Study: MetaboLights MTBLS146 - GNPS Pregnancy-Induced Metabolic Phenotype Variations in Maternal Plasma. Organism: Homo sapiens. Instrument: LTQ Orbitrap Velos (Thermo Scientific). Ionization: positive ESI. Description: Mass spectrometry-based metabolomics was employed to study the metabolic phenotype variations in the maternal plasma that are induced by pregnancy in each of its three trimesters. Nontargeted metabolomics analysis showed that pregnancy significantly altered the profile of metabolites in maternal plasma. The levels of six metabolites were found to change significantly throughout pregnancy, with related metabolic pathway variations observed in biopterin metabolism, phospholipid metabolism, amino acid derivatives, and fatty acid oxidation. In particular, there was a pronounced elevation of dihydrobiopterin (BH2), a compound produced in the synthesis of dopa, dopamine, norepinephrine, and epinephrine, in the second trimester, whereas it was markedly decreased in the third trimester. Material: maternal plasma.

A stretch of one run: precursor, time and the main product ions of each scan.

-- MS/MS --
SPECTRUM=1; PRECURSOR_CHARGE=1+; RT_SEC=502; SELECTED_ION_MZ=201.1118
      m/z         I
 111.0835        27
 129.0918        86
 147.0531         6
 155.0680        10
 169.0659         4
 171.0293         4
 183.1306       100

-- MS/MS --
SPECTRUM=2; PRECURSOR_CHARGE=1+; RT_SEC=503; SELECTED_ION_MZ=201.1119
      m/z         I
 111.0777        30
 129.0760        95
 147.0443         7
 155.0195        12
 169.0146         4
 171.0338         5
 183.1011       100

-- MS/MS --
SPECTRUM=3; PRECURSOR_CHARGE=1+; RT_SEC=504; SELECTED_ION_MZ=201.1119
      m/z         I
 111.0689        31
 129.0276        92
 147.0872         7
 155.0236        13
 169.0147         5
 170.9581         5
 173.0922         4
 183.0713       100

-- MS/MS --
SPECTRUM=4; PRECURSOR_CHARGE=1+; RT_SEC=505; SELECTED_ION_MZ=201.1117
      m/z         I
 111.0529        30
 129.0541        92
 147.0702         6
 155.0360        13
 168.9903         4
 170.9975         5
 183.0625       100

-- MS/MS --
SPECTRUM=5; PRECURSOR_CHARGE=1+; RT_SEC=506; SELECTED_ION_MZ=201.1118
      m/z         I
 101.1122         5
 111.1138        26
 129.0850        89
 147.1041         6
 155.0445        15
 168.9975         5
 171.0784         6
 183.1128       100

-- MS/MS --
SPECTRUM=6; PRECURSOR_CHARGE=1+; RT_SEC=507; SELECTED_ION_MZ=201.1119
      m/z         I
 111.0879        27
 129.0464        89
 147.0566         7
 155.0366        13
 169.0142         5
 170.9980         7
 183.0880       100

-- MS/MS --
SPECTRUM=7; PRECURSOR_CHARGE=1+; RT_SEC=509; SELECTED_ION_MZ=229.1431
      m/z         I
 129.1035        38
 141.0984         5
 147.0753        48
 185.0688         5
 193.1340        15
 199.0336         6
 211.1377       100

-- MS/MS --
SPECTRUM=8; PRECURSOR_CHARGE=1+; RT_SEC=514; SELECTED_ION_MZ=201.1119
      m/z         I
 111.0988        25
 129.0562        89
 147.1203         6
 155.0638        16
 169.0367         4
 171.0351         6
 183.1295       100

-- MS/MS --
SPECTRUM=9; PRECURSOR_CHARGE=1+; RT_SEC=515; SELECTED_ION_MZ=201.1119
      m/z         I
 111.1153        30
 129.0790        92
 147.0583         7
 155.0206        16
 169.0392         5
 170.9710         8
 183.1107       100

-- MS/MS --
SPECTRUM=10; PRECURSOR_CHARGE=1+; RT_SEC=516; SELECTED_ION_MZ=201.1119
      m/z         I
 111.0906        28
 129.0744        88
 147.0535         6
 155.0540        14
 169.0441         5
 171.0181         6
 183.1076       100

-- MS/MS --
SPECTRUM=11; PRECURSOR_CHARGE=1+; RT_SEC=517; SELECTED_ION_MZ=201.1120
      m/z         I
 111.1159        27
 129.0615        88
 147.0801         7
 155.0456        14
 170.9510         5
 183.0933       100

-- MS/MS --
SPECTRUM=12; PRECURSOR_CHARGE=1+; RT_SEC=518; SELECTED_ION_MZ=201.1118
      m/z         I
 101.1161         4
 111.0974        26
 129.1201        96
 147.1056         8
 155.0448        12
 169.1570         6
 171.0261         6
 183.1388       100

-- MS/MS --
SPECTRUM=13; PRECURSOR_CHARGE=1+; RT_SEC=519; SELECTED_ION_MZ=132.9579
      m/z         I
  87.0952        17
  88.0741         9
  89.0169       100
 101.0786        60
 105.1117        16
 115.0842         5

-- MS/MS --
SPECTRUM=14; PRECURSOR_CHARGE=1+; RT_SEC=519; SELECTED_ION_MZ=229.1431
      m/z         I
 111.0775         7
 129.1016        36
 141.1142         5
 147.0795        47
 193.1074        11
 196.9512         5
 211.1358       100

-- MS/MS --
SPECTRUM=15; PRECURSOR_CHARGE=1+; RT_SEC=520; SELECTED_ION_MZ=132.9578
      m/z         I
  86.0988        10
  87.0391        15
  88.0159         8
  88.9719       100
  90.0280         5
 100.9847        58
 105.0611        16
 114.9867         5

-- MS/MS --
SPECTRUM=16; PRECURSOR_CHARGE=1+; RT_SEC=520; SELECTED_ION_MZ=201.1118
      m/z         I
 101.0948         4
 111.0823        29
 129.0412        89
 147.0559         7
 155.0561        11
 169.0238         5
 171.0006         5
 173.0898         4
 183.0915       100

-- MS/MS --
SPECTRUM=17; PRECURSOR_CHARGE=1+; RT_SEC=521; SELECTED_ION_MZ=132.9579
      m/z         I
  87.0114        14
  88.0387        10
  88.9547       100
  90.0159         8
  91.0563         4
  97.0476         5
 100.9944        64
 105.0210        19
 115.1060         5

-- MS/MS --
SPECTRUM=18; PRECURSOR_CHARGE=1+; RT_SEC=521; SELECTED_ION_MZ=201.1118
      m/z         I
 101.1161         4
 111.0658        28
 129.0492        97
 147.0566         7
 155.0288        11
 169.0411         5
 170.9982         4
 183.0946       100

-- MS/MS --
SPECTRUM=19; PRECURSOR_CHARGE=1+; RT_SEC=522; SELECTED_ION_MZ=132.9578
      m/z         I
  88.9919       100
  90.1133         7
 101.0297        59
 105.1127        20
 115.0571         6

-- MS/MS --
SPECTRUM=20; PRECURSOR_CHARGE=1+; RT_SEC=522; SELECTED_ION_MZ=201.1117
      m/z         I
 111.0983        27
 129.0724        91
 147.0785         7
 155.0274        10
 169.1014         5
 183.1132       100

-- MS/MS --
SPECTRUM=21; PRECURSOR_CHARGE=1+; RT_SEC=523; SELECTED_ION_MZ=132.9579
      m/z         I
  87.0932        16
  88.0274         8
  88.9830       100
 101.0352        56
 105.0790        16
 115.1220         5

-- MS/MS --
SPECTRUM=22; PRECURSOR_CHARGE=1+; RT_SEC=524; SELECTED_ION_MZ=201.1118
      m/z         I
 101.0865         4
 111.1017        26
 129.0817        91
 147.0707         8
 155.0278         8
 169.0268         5
 183.1360       100

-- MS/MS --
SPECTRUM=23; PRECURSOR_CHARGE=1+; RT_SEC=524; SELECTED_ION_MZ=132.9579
      m/z         I
  86.1175        11
  87.0592        16
  88.0537         9
  88.9657       100
  90.0305         5
  97.1156         4
 100.9899        62
 105.0531        20
 115.1113         6

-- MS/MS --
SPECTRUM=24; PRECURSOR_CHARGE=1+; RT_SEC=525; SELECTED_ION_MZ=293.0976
      m/z         I
 132.1410       100
 247.1075        66
 275.1747         7

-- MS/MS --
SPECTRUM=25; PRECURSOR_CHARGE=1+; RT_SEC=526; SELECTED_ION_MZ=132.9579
      m/z         I
  87.0590        14
  88.0544         8
  88.9692       100
 101.0340        61
 105.0856        15
 115.0642         5

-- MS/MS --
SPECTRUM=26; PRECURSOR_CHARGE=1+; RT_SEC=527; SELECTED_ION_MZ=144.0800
      m/z         I
  84.0900        58
  85.1010         5
  88.0530        13
  98.0812        72
  99.0952        37
 101.0742        21
 102.0798        11
 112.1044       100
 116.1460        37
 117.1079        47
 126.1444        42
 127.0482        82
 129.1211         6

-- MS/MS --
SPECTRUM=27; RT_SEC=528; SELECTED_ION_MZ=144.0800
      m/z         I
  73.0493         4
  84.0924        36
  88.9994         6
  99.0904        37
 101.0558        13
 116.1163        24
 117.0285        69
 126.1687        30
 127.0870       100

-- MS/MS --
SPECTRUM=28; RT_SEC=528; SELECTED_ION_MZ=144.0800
      m/z         I
  85.0608         4
  98.1250        49
  99.1124        12
 101.0774         8
 112.0533        81
 115.0872        14
 117.1601        87
 126.0509        28
 127.0486       100

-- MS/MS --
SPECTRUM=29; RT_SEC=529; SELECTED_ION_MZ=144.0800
      m/z         I
  84.0936        15
  85.0748         4
  88.0934         4
 100.1208         5
 101.0594        17
 102.1285         9
 112.0990        27
 116.1130        18
 117.0980        49
 126.0629         7
 127.1157       100

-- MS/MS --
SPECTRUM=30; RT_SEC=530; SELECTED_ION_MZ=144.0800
      m/z         I
  98.1259        36
  98.9794        35
 101.1033         6
 112.1203        31
 116.0726        16
 117.1197        40
 126.1145        20
 127.0591       100

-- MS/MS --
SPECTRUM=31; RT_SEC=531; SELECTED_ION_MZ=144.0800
      m/z         I
  98.0522        42
  99.1381        29
 100.0767         6
 101.1024         9
 115.1264         8
 116.1503        16
 117.0586        46
 119.1099         8
 126.1335        42
 127.1347       100
 127.9512         5

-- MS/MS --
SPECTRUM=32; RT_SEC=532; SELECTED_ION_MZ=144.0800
      m/z         I
  74.2128         8
  84.1872         9
  85.1662         7
  88.1930         5
  98.2175        14
  99.1684        28
 100.2186         6
 101.0368         6
 102.1865        10
 112.1778        48
 117.1705        26
 126.3340        17
 127.2036       100
 129.2195         5

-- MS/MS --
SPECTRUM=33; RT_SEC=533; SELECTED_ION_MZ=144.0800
      m/z         I
  99.0603        32
 111.1308        12
 116.1492        11
 117.0555        39
 127.0951       100

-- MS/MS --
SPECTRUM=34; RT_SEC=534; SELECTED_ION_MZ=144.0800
      m/z         I
  85.0684         6
  98.1363        14
  99.1051        28
 102.0974         5
 111.0744         8
 112.0776        27
 116.1406         6
 126.1678        20
 127.1341       100

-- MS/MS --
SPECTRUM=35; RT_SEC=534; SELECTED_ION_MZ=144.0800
      m/z         I
 101.0466         5
 116.1348         7
 117.1304        26
 126.0692        10
 127.1229       100

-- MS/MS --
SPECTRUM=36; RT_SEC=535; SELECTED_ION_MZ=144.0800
      m/z         I
  85.1171         5
  99.1110        37
 101.0660         6
 116.0173        12
 126.0882        10
 127.1611       100

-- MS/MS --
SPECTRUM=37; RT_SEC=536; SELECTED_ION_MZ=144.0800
      m/z         I
  84.0927        15
  85.0063         5
  98.0679        24
  99.0802        55
 101.0812         6
 112.0954        24
 127.0650       100

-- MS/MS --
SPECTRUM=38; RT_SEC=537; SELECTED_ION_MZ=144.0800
      m/z         I
  99.0790        36
 101.1102         7
 102.1248         5
 112.1101        35
 116.1434         8
 127.0792       100

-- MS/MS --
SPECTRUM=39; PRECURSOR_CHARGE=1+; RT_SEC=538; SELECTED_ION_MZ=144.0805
      m/z         I
  84.1091        12
  98.0844        23
 101.0394         6
 102.1180         5
 112.0625        45
 117.1257         6
 126.0738        15
 127.0392       100

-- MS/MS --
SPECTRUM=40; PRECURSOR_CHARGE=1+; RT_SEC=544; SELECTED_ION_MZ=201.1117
      m/z         I
 111.0668        26
 129.0746        89
 147.0871         6
 155.1024         4
 169.0370         6
 173.1226         5
 183.0766       100

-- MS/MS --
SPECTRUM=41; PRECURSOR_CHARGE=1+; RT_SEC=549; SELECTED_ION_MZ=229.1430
      m/z         I
 111.1208         7
 129.1003        36
 147.0710        39
 187.1344         4
 193.1278        10
 197.0989         5
 211.1258       100

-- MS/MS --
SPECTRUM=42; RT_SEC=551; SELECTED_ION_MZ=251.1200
      m/z         I
 191.0188         7
 204.9586         8
 206.9974         5
 219.0021        22
 223.0016       100
 233.1313        14

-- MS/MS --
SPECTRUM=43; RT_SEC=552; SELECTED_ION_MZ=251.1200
      m/z         I
 191.0027         6
 205.0257         9
 209.0144         5
 218.9919        20
 222.9843       100
 233.1366        14

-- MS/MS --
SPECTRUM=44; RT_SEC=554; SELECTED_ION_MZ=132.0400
      m/z         I
  86.1019       100
  86.9443         6
  87.9869        13
  88.9763        90
  90.0373         8
  99.9681        10
 104.1438         5
 105.0453         6
 114.0778         5

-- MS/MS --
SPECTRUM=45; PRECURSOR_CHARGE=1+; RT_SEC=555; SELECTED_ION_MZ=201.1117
      m/z         I
 111.0399        29
 129.0502        84
 145.1095         4
 147.0790         6
 155.0216         5
 169.0695         6
 170.9577         4
 183.0632       100

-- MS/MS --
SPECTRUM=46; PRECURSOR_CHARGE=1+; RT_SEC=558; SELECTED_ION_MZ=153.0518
      m/z         I
  83.0676         6
  93.0682         8
  97.0961         4
 107.0895        16
 109.0875         8
 111.0815        17
 121.0293       100
 125.0801        45
 135.0396        70
 139.1077         9

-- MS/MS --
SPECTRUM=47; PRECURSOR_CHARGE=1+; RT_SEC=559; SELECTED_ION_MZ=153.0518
      m/z         I
  83.1185         4
  97.0947         7
 107.0965        15
 109.1495         9
 111.0619        16
 121.0515       100
 123.0974         4
 125.0703        41
 135.0544        86
 139.0380         6

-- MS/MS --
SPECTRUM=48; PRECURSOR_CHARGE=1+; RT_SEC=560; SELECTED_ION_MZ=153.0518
      m/z         I
  93.0671         8
  97.0884         6
 109.0700         4
 121.0381       100
 123.1128         4
 125.1125        40
 135.0877        82
 139.1315         8

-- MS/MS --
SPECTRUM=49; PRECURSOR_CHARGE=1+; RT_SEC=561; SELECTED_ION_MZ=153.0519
      m/z         I
  93.1017         9
  97.1228         7
 107.1075        13
 111.1391        13
 121.0766       100
 125.0755        47
 135.0822        71
 139.1224         8

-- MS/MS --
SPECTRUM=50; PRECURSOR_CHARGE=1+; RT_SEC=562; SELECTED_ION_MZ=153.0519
      m/z         I
  93.0490         7
  97.0271         5
 109.1416         9
 110.1129         7
 111.1250        13
 121.0724       100
 125.0956        46
 135.0452        63
 136.0945         5
 139.0748         7

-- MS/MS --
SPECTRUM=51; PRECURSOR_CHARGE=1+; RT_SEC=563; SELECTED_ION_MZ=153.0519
      m/z         I
 107.0949        19
 111.0984        17
 121.0780       100
 125.1085        43
 135.1006        81
 136.1384         5
 139.0483         8

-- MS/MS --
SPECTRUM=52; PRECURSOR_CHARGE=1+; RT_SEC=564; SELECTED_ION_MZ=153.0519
      m/z         I
  93.0699        11
 107.0992        14
 109.1357         8
 111.0997        15
 121.0318       100
 123.0599         4
 125.1483        41
 135.0598        76
 139.1244         5

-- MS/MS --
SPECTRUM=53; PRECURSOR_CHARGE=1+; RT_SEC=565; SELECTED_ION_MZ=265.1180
      m/z         I
 136.1418         6
 147.1415        13
 219.1751        12
 223.1134         5
 237.0816         6
 247.2644       100

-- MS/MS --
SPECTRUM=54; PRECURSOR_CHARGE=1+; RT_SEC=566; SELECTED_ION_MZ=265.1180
      m/z         I
 129.1681        26
 136.1407         6
 147.0987        12
 219.1262        11
 223.0731         5
 237.1114         5
 247.2727       100

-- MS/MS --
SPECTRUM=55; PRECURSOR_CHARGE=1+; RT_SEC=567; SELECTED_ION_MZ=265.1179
      m/z         I
 147.1631        13
 219.1834        12
 223.0990         5
 237.1142         6
 247.2610       100

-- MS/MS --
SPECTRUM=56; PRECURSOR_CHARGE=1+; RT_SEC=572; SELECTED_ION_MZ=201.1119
      m/z         I
 111.1065        29
 129.0875        93
 155.0368         5
 169.0620         6
 183.1075       100

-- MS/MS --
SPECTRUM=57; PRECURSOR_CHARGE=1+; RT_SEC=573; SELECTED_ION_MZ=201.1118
      m/z         I
 111.0888        25
 129.0947        80
 144.1794         5
 147.0486         7
 155.0264         5
 169.0466         7
 183.0913       100

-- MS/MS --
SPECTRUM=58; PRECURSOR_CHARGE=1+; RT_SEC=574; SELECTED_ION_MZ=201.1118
      m/z         I
 111.1113        27
 129.1158        86
 147.0958         7
 155.1135         5
 169.0523         8
 183.1381       100

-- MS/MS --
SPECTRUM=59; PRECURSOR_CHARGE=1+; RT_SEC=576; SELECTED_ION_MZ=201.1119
      m/z         I
 111.0681        27
 129.0826        87
 144.1790         5
 147.0701         6
 155.1337         5
 169.0711         7
 171.0302         4
 173.1081         5
 183.0933       100

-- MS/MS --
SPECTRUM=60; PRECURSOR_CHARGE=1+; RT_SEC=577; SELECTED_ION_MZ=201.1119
      m/z         I
 111.0948        26
 129.0710        87
 147.0697         6
 155.0092         6
 169.0413         7
 173.1361         4
 183.0906       100
